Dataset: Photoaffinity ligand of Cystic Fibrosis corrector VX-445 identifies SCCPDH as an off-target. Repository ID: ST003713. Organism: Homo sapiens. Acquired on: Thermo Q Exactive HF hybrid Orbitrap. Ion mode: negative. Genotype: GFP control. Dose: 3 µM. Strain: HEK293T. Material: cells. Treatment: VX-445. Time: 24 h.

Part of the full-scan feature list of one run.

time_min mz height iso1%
4.82 92.996 1.2e5 -
4.82 187.941 9.9e4 -
4.82 129.019 8.9e4 -
4.82 144.991 5.9e4 -
4.82 259.001 5.9e4 -
4.82 170.987 5.4e4 -
4.82 341.004 4.6e4 -
4.82 273.017 4.6e4 -
4.82 285.000 4.4e4 -
4.82 232.932 3.9e4 22
4.82 349.013 3.8e4 -
4.82 144.102 3.6e4 -
4.82 334.998 3.3e4 -
4.82 391.001 3.1e4 -
4.82 331.022 3.1e4 -
4.82 337.029 3.0e4 -
4.82 415.021 2.9e4 -
4.82 455.014 2.9e4 -
4.82 249.019 2.9e4 -
4.82 142.992 2.8e4 -
4.82 433.011 2.8e4 -
4.82 304.987 2.5e4 -
4.82 229.937 2.3e4 -
4.82 248.114 2.3e4 -
4.83 160.841 1.0e5 -
4.83 162.838 9.1e4 -
4.83 409.217 6.0e4 -
4.83 267.010 4.8e4 -
4.83 317.007 4.2e4 -
4.83 162.998 3.2e4 -
4.83 336.993 3.0e4 -
4.83 117.019 2.9e4 -
4.83 188.092 2.2e4 -
4.83 505.011 2.2e4 -
4.83 96.969 6.5e4 -
4.83 477.205 3.2e4 -
4.83 268.110 3.1e4 -
4.83 431.016 2.7e4 -
4.83 132.990 2.3e4 -
4.83 205.095 2.3e4 -
4.83 127.000 2.2e4 -
4.83 483.009 2.2e4 -
4.84 116.928 8.6e4 -
4.84 291.007 6.3e4 -
4.84 152.996 4.3e4 -
4.84 308.998 3.9e4 -
4.84 181.991 3.8e4 -
4.84 188.998 3.0e4 -
4.84 258.109 2.9e4 -
4.84 254.990 2.4e4 -
4.84 214.993 2.3e4 -
4.84 275.092 2.3e4 -
4.84 176.997 4.4e4 -
4.84 226.995 4.1e4 -
4.84 351.005 4.1e4 -
4.84 393.035 3.8e4 -
4.84 128.996 2.8e4 -
4.84 162.982 2.6e4 -
4.84 320.998 2.3e4 -
4.84 241.010 5.3e4 -
4.84 352.185 4.6e4 -
4.84 323.013 4.5e4 -
4.85 355.020 4.0e4 -
4.85 101.024 2.7e4 -
4.85 173.118 2.5e4 -
4.85 269.005 2.4e4 -
4.85 359.055 1.7e5 12
4.85 154.088 1.5e5 13
4.85 147.044 5.8e4 -
4.85 145.013 3.8e4 -
4.85 463.023 3.3e4 -
4.85 486.179 2.3e4 -
4.86 373.010 4.9e4 -
4.86 469.029 2.6e4 -
4.87 232.059 6.3e4 -
4.87 131.009 3.2e4 -
4.87 333.018 2.7e4 -
4.87 146.965 3.8e4 -
4.87 305.023 3.1e4 -
4.87 185.006 2.8e4 -
4.87 186.998 2.5e4 -
4.87 217.029 2.4e4 -
4.87 209.004 4.1e4 -
4.87 179.055 3.6e4 -
4.87 172.957 2.9e4 -
4.87 154.992 2.9e4 -
4.88 319.002 3.3e4 -
4.88 223.020 2.5e4 -
4.88 451.002 2.4e4 -
4.88 289.012 2.2e4 -
4.88 215.032 7.0e4 -
4.88 194.988 3.2e4 -
4.88 353.004 2.4e4 -
4.89 172.126 3.3e4 -
4.89 318.052 2.6e4 -
4.89 405.016 3.7e4 -
4.89 401.005 3.1e4 -
4.89 465.018 3.1e4 -
4.90 257.099 2.5e4 -
4.90 308.097 3.9e4 -
4.90 387.026 3.7e4 -
4.90 269.055 2.5e4 -
4.91 242.078 2.9e4 -
4.92 154.061 9.9e4 -
4.93 160.841 4.8e4 -
4.93 162.838 4.3e4 -
4.95 174.035 4.2e4 -
4.96 198.074 2.5e4 -
4.96 276.017 2.2e4 -
4.97 302.991 2.3e4 -
4.98 252.994 3.8e4 -
4.98 114.019 1.3e5 -
4.98 175.037 5.3e4 -
4.99 112.040 8.8e4 -
4.99 399.010 2.9e4 -
4.99 156.029 7.5e4 -
4.99 188.981 3.6e4 -
4.99 367.004 3.5e4 -
5.00 115.003 6.7e4 -
5.00 568.101 6.3e4 28
5.01 172.121 2.4e5 -
5.01 268.963 8.9e4 -
5.01 393.053 6.5e4 19
5.01 132.029 3.0e4 -
5.01 242.028 7.2e4 -
5.01 349.089 5.4e4 -
5.01 220.987 4.3e4 -
5.02 146.987 3.8e4 -
5.02 415.034 3.1e4 -
5.02 173.998 2.3e4 -
5.03 273.966 5.3e4 -
5.03 317.007 3.3e4 -
5.03 139.050 2.9e4 -
5.03 174.036 6.8e4 -
5.04 130.087 1.6e5 -
5.04 264.010 8.5e4 -
5.04 259.018 3.0e4 -
5.05 174.036 4.2e4 -
5.05 121.040 2.2e4 -
5.05 331.998 2.8e4 -
5.07 243.062 6.3e4 11
5.08 325.065 3.7e4 -
5.09 162.838 8.7e4 -
5.10 130.039 2.5e4 -
5.12 116.928 1.2e5 -
5.12 100.933 7.2e4 -
5.12 235.926 6.8e4 -
5.12 469.781 4.9e4 -
5.12 227.960 4.3e4 -
5.12 288.877 2.3e4 -
5.12 115.920 2.2e4 -
5.12 255.905 2.8e4 -
5.12 280.104 5.4e4 13
5.12 347.047 4.0e4 -
5.12 430.084 3.9e4 -
5.13 279.060 2.1e5 11
5.13 136.862 6.4e4 -
5.13 132.867 2.3e5 -
5.13 257.078 4.6e4 -
5.13 253.908 4.6e4 -
5.14 196.022 1.7e5 -
5.14 160.841 8.9e4 -
5.14 213.013 8.2e4 8
5.14 247.994 3.1e4 -
5.14 240.049 2.2e4 -
5.15 185.993 6.4e4 -
5.15 308.099 9.1e4 -
5.15 164.835 2.6e4 -
5.21 157.011 2.7e4 -
5.21 102.956 2.9e4 -
5.21 248.960 2.2e4 -
5.22 146.965 3.9e4 -
5.22 180.972 2.5e4 -
5.23 107.025 3.9e4 -
5.23 282.084 1.6e5 -
5.23 198.074 8.1e4 -
5.23 187.037 7.4e4 -
5.23 276.018 5.7e4 -
5.23 189.034 2.3e4 -
5.23 215.032 2.3e5 7
5.23 151.060 1.2e5 -
5.23 197.066 7.1e4 -
5.23 242.052 4.3e4 -
5.24 293.049 3.3e4 -
5.24 350.072 3.9e4 -
5.26 231.023 7.8e4 -
5.26 326.109 1.6e5 14
5.26 204.004 2.5e4 -
5.26 282.021 2.5e4 -
5.26 104.035 2.4e4 -
5.27 214.033 1.4e5 -
5.27 116.034 9.2e4 -
5.27 98.025 6.6e4 -
5.27 315.081 6.3e4 14
5.27 367.136 3.4e4 -
5.27 269.088 5.0e4 -
5.27 74.025 4.2e4 -
5.28 310.151 2.9e4 -
5.28 71.014 2.4e4 -
5.28 179.056 1.4e5 6
